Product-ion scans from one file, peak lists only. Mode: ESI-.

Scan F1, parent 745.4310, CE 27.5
55.0699 = 29 | 61.9884 = 89 | 71.0274 = 34 | 71.0307 = 51
85.9737 = 26 | 213.1494 = 67 | 255.2323 = 30 | 277.2174 = 81
281.2487 = 100

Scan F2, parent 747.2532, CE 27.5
59.0139 = 100 | 61.9885 = 4 | 78.9591 = 4 | 80.9652 = 12
94.9810 = 3 | 255.2328 = 3 | 281.2478 = 3 | 473.1817 = 4
512.1347 = 10 | 513.1353 = 3 | 526.1484 = 12 | 527.1523 = 4
534.5175 = 3 | 569.1690 = 3 | 601.1929 = 4 | 614.2021 = 76
615.2014 = 24 | 646.1956 = 11 | 647.2001 = 3 | 687.2275 = 5
688.2413 = 3 | 747.2519 = 48

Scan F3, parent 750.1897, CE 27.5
61.9884 = 100

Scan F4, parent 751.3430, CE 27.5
79.9574 = 4 | 96.9602 = 100

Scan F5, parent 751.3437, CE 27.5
79.9575 = 4 | 96.9602 = 100

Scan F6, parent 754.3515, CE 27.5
61.9884 = 100

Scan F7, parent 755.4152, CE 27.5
60.9876 = 42 | 61.9883 = 100 | 73.9985 = 41 | 78.9592 = 76
80.9656 = 68 | 89.9316 = 41 | 196.9611 = 45 | 277.2160 = 91
286.9866 = 54 | 326.0302 = 50 | 439.2841 = 64 | 500.1851 = 53
544.0167 = 47

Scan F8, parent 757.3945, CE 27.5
61.9885 = 68 | 85.0295 = 14 | 88.9878 = 18 | 91.8954 = 13
126.1110 = 18 | 207.1028 = 20 | 225.1127 = 34 | 277.2177 = 100
333.8479 = 15 | 335.3989 = 18 | 461.2060 = 15 | 721.4164 = 20
757.3904 = 37

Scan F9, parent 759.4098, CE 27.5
61.9883 = 100 | 70.0351 = 39 | 78.9592 = 34 | 80.9654 = 57
121.1034 = 34 | 185.1183 = 45 | 229.9709 = 36 | 279.2334 = 54
288.7832 = 35 | 381.0038 = 31 | 392.4462 = 36 | 406.7922 = 36
485.8837 = 42 | 500.7583 = 34 | 564.2012 = 36 | 759.4073 = 91

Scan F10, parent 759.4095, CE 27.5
59.0141 = 3 | 61.9884 = 18 | 66.9158 = 3 | 71.0139 = 25
71.0463 = 5 | 71.0495 = 5 | 78.9592 = 4 | 171.1024 = 17
199.0990 = 4 | 201.1145 = 3 | 209.1185 = 100 | 210.1224 = 6
227.1291 = 24 | 235.0819 = 4 | 253.0932 = 13 | 262.7716 = 4
277.2176 = 71 | 278.2207 = 12 | 279.2321 = 11 | 445.2108 = 5
502.9218 = 3 | 759.4074 = 21

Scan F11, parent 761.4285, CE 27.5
61.9882 = 66 | 78.9588 = 20 | 99.8571 = 19 | 123.0077 = 23
185.1174 = 43 | 211.1364 = 37 | 277.2177 = 100 | 438.5128 = 20
484.5202 = 22 | 754.8144 = 27

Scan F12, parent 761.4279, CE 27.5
71.0140 = 27 | 185.1183 = 54 | 211.1339 = 81 | 277.2173 = 100
279.2339 = 29 | 444.1046 = 26 | 455.8158 = 28 | 761.4249 = 37

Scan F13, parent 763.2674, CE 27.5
85.0296 = 6 | 93.0346 = 3 | 135.0453 = 2 | 173.0454 = 2
191.0563 = 100 | 192.0596 = 4 | 353.0879 = 14

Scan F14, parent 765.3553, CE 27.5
60.9931 = 18 | 88.0042 = 2 | 88.9882 = 100 | 89.0245 = 12

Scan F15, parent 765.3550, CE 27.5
60.9931 = 17 | 87.0089 = 3 | 88.0042 = 4 | 88.9882 = 100
89.0245 = 24

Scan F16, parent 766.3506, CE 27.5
61.9883 = 100

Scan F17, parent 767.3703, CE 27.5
60.9931 = 16 | 88.0042 = 3 | 88.9882 = 100 | 89.0245 = 9

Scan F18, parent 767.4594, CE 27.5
59.0139 = 16 | 71.0139 = 3 | 80.9652 = 2 | 96.9602 = 8
183.1398 = 6 | 211.1342 = 100 | 212.1378 = 7 | 235.0823 = 3
253.0931 = 7 | 277.2176 = 67 | 278.2215 = 7 | 447.2242 = 5

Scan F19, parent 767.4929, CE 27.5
60.9931 = 16 | 88.9882 = 100 | 89.0245 = 3

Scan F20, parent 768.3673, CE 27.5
61.9884 = 100

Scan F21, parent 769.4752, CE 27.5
59.0138 = 11 | 61.9883 = 6 | 71.0138 = 3 | 101.0246 = 2
183.1390 = 8 | 195.1391 = 9 | 213.1498 = 66 | 214.1534 = 4
235.0821 = 5 | 253.0930 = 16 | 277.2174 = 100 | 278.2209 = 11
473.3625 = 2

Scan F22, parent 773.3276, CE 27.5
79.9574 = 4 | 96.9602 = 100

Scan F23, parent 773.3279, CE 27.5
78.9591 = 2 | 79.9575 = 3 | 96.9602 = 100

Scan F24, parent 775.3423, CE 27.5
78.9592 = 3 | 79.9575 = 3 | 96.9602 = 100

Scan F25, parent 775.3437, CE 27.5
79.9575 = 3 | 96.9602 = 100

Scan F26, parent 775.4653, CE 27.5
79.9575 = 3 | 96.9602 = 100

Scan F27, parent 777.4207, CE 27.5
59.0138 = 4 | 61.9881 = 4 | 91.9973 = 3 | 201.1131 = 43
209.1183 = 88 | 210.1221 = 6 | 227.1290 = 17 | 235.0828 = 9
253.0932 = 14 | 277.2173 = 100 | 278.2208 = 14 | 445.2068 = 7
513.3060 = 12 | 697.4222 = 5 | 777.4098 = 16

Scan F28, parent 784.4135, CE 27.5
61.9884 = 100

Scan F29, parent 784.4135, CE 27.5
61.9884 = 100

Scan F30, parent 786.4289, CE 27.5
61.9884 = 100

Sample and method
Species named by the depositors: Phyllostachys edulis
Mass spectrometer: Q Exactive
Data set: Reference metabolome of Phyllostachys edulis, several tissues, redundant spectra removed
